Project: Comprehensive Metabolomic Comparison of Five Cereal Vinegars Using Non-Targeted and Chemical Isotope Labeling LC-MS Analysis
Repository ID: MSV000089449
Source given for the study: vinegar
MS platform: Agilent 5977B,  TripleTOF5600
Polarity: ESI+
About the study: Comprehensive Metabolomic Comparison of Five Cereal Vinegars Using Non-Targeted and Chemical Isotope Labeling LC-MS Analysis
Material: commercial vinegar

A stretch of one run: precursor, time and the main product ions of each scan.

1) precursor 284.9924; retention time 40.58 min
(55.021 5%)
(55.936 100%)
(69.072 11%)
(70.960 38%)
(72.937 39%)
(112.967 28%)
(114.948 14%)
(148.945 32%)
(156.961 33%)
(167.950 17%)
(167.958 51%)
(168.958 8%)
(197.962 55%)
(200.953 37%)
(214.962 19%)
(225.951 74%)
(243.964 66%)
(244.002 31%)

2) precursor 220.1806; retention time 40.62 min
(55.938 34%)
(56.942 6%)
(56.966 30%)
(56.975 9%)
(81.038 7%)
(84.047 7%)
(84.961 38%)
(89.943 8%)
(91.055 15%)
(100.933 81%)
(100.975 16%)
(118.943 36%)
(127.887 100%)
(129.968 21%)
(142.955 14%)
(143.879 7%)
(144.084 24%)
(174.101 21%)
(177.127 16%)
(184.092 11%)
(202.136 53%)
(205.158 40%)

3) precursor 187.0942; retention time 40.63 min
(55.937 100%)
(56.945 85%)
(59.930 9%)
(60.940 8%)
(71.930 15%)
(71.953 8%)
(72.939 90%)
(73.944 11%)
(86.944 5%)
(89.941 9%)
(96.961 7%)
(97.969 22%)
(100.931 40%)
(100.955 11%)
(115.056 5%)
(117.930 5%)
(128.953 17%)
(141.957 6%)
(142.955 6%)
(145.930 10%)
(158.094 8%)
(170.099 6%)

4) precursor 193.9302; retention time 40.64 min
(51.027 10%)
(53.039 5%)
(55.936 9%)
(56.945 7%)
(58.069 15%)
(59.077 4%)
(72.939 6%)
(77.041 33%)
(79.056 13%)
(87.044 6%)
(103.052 12%)
(107.048 69%)
(108.954 4%)
(120.079 10%)
(125.043 5%)
(134.893 43%)
(135.044 100%)
(143.854 5%)
(152.903 13%)
(157.965 7%)
(162.901 8%)
(175.921 8%)

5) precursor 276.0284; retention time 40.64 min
(55.938 5%)
(72.940 35%)
(84.960 20%)
(100.931 10%)
(127.895 7%)
(128.877 17%)
(130.902 10%)
(143.861 55%)
(144.871 35%)
(144.915 11%)
(146.909 5%)
(148.908 20%)
(156.894 26%)
(164.910 8%)
(172.862 100%)
(176.901 8%)
(188.911 15%)
(190.867 25%)
(193.910 37%)
(206.911 11%)
(230.889 13%)
(234.864 27%)

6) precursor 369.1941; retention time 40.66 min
(55.937 8%)
(72.941 5%)
(113.963 12%)
(149.023 31%)
(151.013 41%)
(156.979 14%)
(163.987 22%)
(165.067 14%)
(166.079 22%)
(193.965 35%)
(196.016 24%)
(198.965 8%)
(214.920 33%)
(238.991 100%)
(269.127 18%)
(292.852 19%)
(304.974 29%)
(308.838 30%)
(323.254 30%)
(327.895 31%)

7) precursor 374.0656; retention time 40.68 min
(73.048 57%)
(75.046 22%)
(84.962 25%)
(98.983 25%)
(115.038 24%)
(156.887 40%)
(172.856 25%)
(180.958 19%)
(225.937 21%)
(230.893 21%)
(251.969 40%)
(253.960 54%)
(267.022 29%)
(268.005 79%)
(268.994 85%)
(269.996 82%)
(283.038 28%)
(284.046 44%)
(287.996 30%)
(314.931 25%)
(358.050 28%)
(358.067 100%)

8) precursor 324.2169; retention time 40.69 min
(70.957 4%)
(72.935 4%)
(82.993 7%)
(110.975 8%)
(121.033 19%)
(126.948 6%)
(149.025 100%)
(172.863 18%)
(185.852 10%)
(201.044 68%)
(215.800 11%)
(265.018 8%)
(279.095 57%)

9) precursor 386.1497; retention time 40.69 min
(55.935 5%)
(98.966 27%)
(114.946 15%)
(128.868 58%)
(143.858 32%)
(144.865 37%)
(156.892 34%)
(168.000 26%)
(172.861 62%)
(229.037 10%)
(238.920 21%)
(252.885 65%)
(270.814 89%)
(279.828 79%)
(281.986 11%)
(298.896 23%)
(341.088 100%)
(341.100 25%)

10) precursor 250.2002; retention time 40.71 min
(55.940 24%)
(56.969 9%)
(71.951 20%)
(72.937 14%)
(84.959 23%)
(100.924 42%)
(100.934 12%)
(130.934 14%)
(132.901 52%)
(133.918 19%)
(134.913 48%)
(144.019 10%)
(144.916 100%)
(149.906 20%)
(160.909 24%)
(162.908 56%)
(164.926 26%)
(188.904 97%)
(190.908 28%)
(190.934 45%)
(208.904 23%)
(208.918 48%)

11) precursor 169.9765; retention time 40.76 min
(51.943 16%)
(53.045 5%)
(55.936 57%)
(55.940 100%)
(56.967 25%)
(69.937 49%)
(70.944 18%)
(84.086 27%)
(84.961 13%)
(93.057 7%)
(94.064 21%)
(96.958 43%)
(134.060 17%)
(142.062 35%)
(152.064 27%)
(154.068 36%)

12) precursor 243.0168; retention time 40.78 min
(55.936 75%)
(56.945 73%)
(70.943 37%)
(72.939 100%)
(77.041 39%)
(84.962 27%)
(97.967 58%)
(98.977 26%)
(113.970 47%)
(127.885 26%)
(131.001 27%)
(139.982 45%)
(140.960 94%)
(141.958 28%)
(142.960 39%)
(148.117 29%)
(160.998 30%)
(169.006 46%)
(173.867 49%)
(179.008 31%)
(201.862 42%)
(212.083 34%)

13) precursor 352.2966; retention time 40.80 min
(55.934 100%)
(118.919 47%)
(126.952 12%)
(143.868 39%)
(149.023 47%)
(172.857 28%)
(212.078 47%)
(282.169 28%)
(311.159 88%)

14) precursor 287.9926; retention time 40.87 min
(55.937 17%)
(72.936 9%)
(84.961 14%)
(98.975 8%)
(126.942 12%)
(128.867 27%)
(128.984 12%)
(140.987 30%)
(143.854 34%)
(144.864 13%)
(156.885 8%)
(156.985 15%)
(167.951 15%)
(169.904 15%)
(172.861 100%)
(172.981 9%)
(186.971 11%)
(190.867 22%)
(200.865 11%)
(202.871 24%)
(215.966 16%)
(246.867 12%)

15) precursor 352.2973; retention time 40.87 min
(57.071 29%)
(100.936 22%)
(107.064 20%)
(110.951 20%)
(128.869 22%)
(144.870 52%)
(149.021 20%)
(156.886 18%)
(161.972 24%)
(173.083 25%)
(176.972 38%)
(197.013 20%)
(201.867 34%)
(203.838 54%)
(212.086 21%)
(212.874 21%)
(231.874 29%)
(248.871 23%)
(267.079 35%)
(282.151 78%)
(282.165 100%)
(309.157 42%)

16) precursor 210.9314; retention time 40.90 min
(53.040 4%)
(56.967 36%)
(70.066 58%)
(71.054 15%)
(71.930 35%)
(72.937 16%)
(80.988 5%)
(84.959 67%)
(91.050 6%)
(94.060 6%)
(98.063 23%)
(108.997 12%)
(115.049 38%)
(128.873 13%)
(134.888 28%)
(134.896 49%)
(151.891 100%)
(151.899 14%)
(151.914 14%)
(154.073 60%)
(169.909 39%)

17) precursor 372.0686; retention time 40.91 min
(73.049 30%)
(74.049 13%)
(98.982 5%)
(147.061 5%)
(178.961 4%)
(178.996 6%)
(206.021 6%)
(207.034 6%)
(223.933 8%)
(248.995 8%)
(249.991 8%)
(250.964 22%)
(251.969 41%)
(265.016 9%)
(266.023 15%)
(267.002 48%)
(267.998 100%)
(281.047 10%)
(282.050 21%)
(285.015 7%)
(340.045 5%)
(356.071 61%)

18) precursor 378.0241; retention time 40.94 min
(55.937 24%)
(72.939 26%)
(126.946 20%)
(141.863 26%)
(143.860 21%)
(167.944 45%)
(184.950 18%)
(185.958 59%)
(186.968 24%)
(198.969 18%)
(214.919 19%)
(215.967 42%)
(220.949 26%)
(230.961 40%)
(239.961 13%)
(264.981 28%)
(267.994 14%)
(269.976 100%)
(281.966 36%)
(281.984 33%)
(287.926 30%)
(311.984 23%)

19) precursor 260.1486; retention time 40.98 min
(55.938 28%)
(72.939 29%)
(84.960 15%)
(93.074 17%)
(113.966 19%)
(127.865 17%)
(128.868 22%)
(129.059 16%)
(143.858 23%)
(154.963 20%)
(172.861 100%)
(172.980 36%)
(182.117 24%)
(182.996 16%)
(188.105 21%)
(200.854 24%)
(200.954 18%)
(204.138 43%)
(213.889 40%)
(218.861 42%)
(242.134 52%)
(260.149 23%)

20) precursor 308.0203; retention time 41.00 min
(72.938 62%)
(82.994 33%)
(84.960 63%)
(98.977 66%)
(113.935 32%)
(126.946 70%)
(127.890 34%)
(128.896 39%)
(134.961 30%)
(143.864 43%)
(145.864 57%)
(149.022 31%)
(156.890 35%)
(171.983 39%)
(174.881 39%)
(188.849 53%)
(189.870 35%)
(201.859 55%)
(201.887 100%)
(202.892 36%)
(204.832 43%)
(220.878 70%)

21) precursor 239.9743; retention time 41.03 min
(55.937 17%)
(56.946 23%)
(70.960 37%)
(72.938 44%)
(82.957 22%)
(96.937 14%)
(110.953 22%)
(114.948 14%)
(124.969 33%)
(124.992 12%)
(128.966 13%)
(134.890 18%)
(142.977 25%)
(149.904 11%)
(152.964 100%)
(166.941 16%)
(170.974 28%)
(180.958 33%)
(191.002 11%)
(198.970 43%)
(207.033 12%)
(230.958 12%)

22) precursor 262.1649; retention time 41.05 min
(55.937 96%)
(56.945 49%)
(70.958 31%)
(71.933 18%)
(72.940 100%)
(84.965 20%)
(98.953 28%)
(100.934 75%)
(105.939 19%)
(112.974 18%)
(114.948 33%)
(126.950 47%)
(130.937 25%)
(143.860 19%)
(144.895 33%)
(159.947 23%)
(160.989 27%)
(167.946 44%)
(168.953 31%)
(175.002 33%)
(202.884 40%)
(246.126 19%)

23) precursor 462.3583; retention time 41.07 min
(72.082 46%)
(73.049 12%)
(147.066 21%)
(207.041 8%)
(230.885 9%)
(324.990 15%)
(341.018 100%)
(429.085 25%)
(429.104 6%)
(429.119 9%)
(445.113 23%)
(445.133 9%)

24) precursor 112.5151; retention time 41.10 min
(53.942 12%)
(55.937 38%)
(56.968 20%)
(59.933 4%)
(64.973 5%)
(67.057 11%)
(70.943 34%)
(71.931 100%)
(71.955 6%)
(72.937 5%)
(95.062 6%)

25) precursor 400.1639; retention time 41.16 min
(72.086 10%)
(105.076 21%)
(128.965 11%)
(136.076 12%)
(165.070 37%)
(172.856 10%)
(180.960 17%)
(198.965 11%)
(224.823 11%)
(227.794 15%)
(243.788 47%)
(253.837 16%)
(262.788 12%)
(264.911 12%)
(265.919 16%)
(280.972 17%)
(283.919 34%)
(291.789 13%)
(293.975 13%)
(340.017 9%)
(355.107 100%)
(382.048 10%)

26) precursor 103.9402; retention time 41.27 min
(53.942 5%)
(55.936 6%)
(55.960 6%)
(56.967 25%)
(57.936 4%)
(58.069 16%)
(60.989 19%)
(62.984 100%)
(69.934 6%)
(71.953 18%)
(72.940 10%)
(84.960 15%)

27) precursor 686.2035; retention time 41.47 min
(149.022 7%)
(149.064 6%)
(207.047 4%)
(221.084 14%)
(222.077 4%)
(267.004 11%)
(283.043 6%)
(326.962 25%)
(341.018 20%)
(342.012 9%)
(343.014 23%)
(355.061 4%)
(355.076 6%)
(355.938 5%)
(357.070 14%)
(402.998 6%)
(416.044 10%)
(429.072 7%)
(430.086 6%)
(430.115 4%)
(431.086 42%)
(686.200 100%)

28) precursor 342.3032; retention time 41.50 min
(55.936 29%)
(84.962 23%)
(114.949 22%)
(152.965 57%)
(153.065 25%)
(166.079 20%)
(167.954 29%)
(169.972 19%)
(180.961 100%)
(181.964 43%)
(182.067 18%)
(185.962 18%)
(196.974 32%)
(198.033 22%)
(198.966 35%)
(212.946 20%)
(215.971 71%)
(230.042 44%)
(259.914 33%)
(280.968 23%)
(293.982 71%)
(312.997 40%)

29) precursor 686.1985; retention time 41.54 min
(207.031 13%)
(208.025 8%)
(221.085 33%)
(223.086 4%)
(269.003 10%)
(281.049 26%)
(283.051 5%)
(325.983 5%)
(341.021 30%)
(342.017 32%)
(343.015 27%)
(355.059 27%)
(356.079 11%)
(357.064 25%)
(400.987 18%)
(429.084 53%)
(430.077 8%)
(430.097 27%)
(431.084 100%)
(686.208 94%)

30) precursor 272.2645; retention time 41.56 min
(51.942 19%)
(55.056 17%)
(55.937 36%)
(56.968 22%)
(57.075 18%)
(72.939 27%)
(84.960 58%)
(86.953 22%)
(98.062 22%)
(112.904 48%)
(126.948 20%)
(136.065 27%)
(152.982 25%)
(156.891 100%)
(167.861 23%)
(167.999 26%)
(180.958 20%)
(184.965 28%)
(196.949 20%)
(223.975 17%)
(230.891 49%)
(272.264 72%)
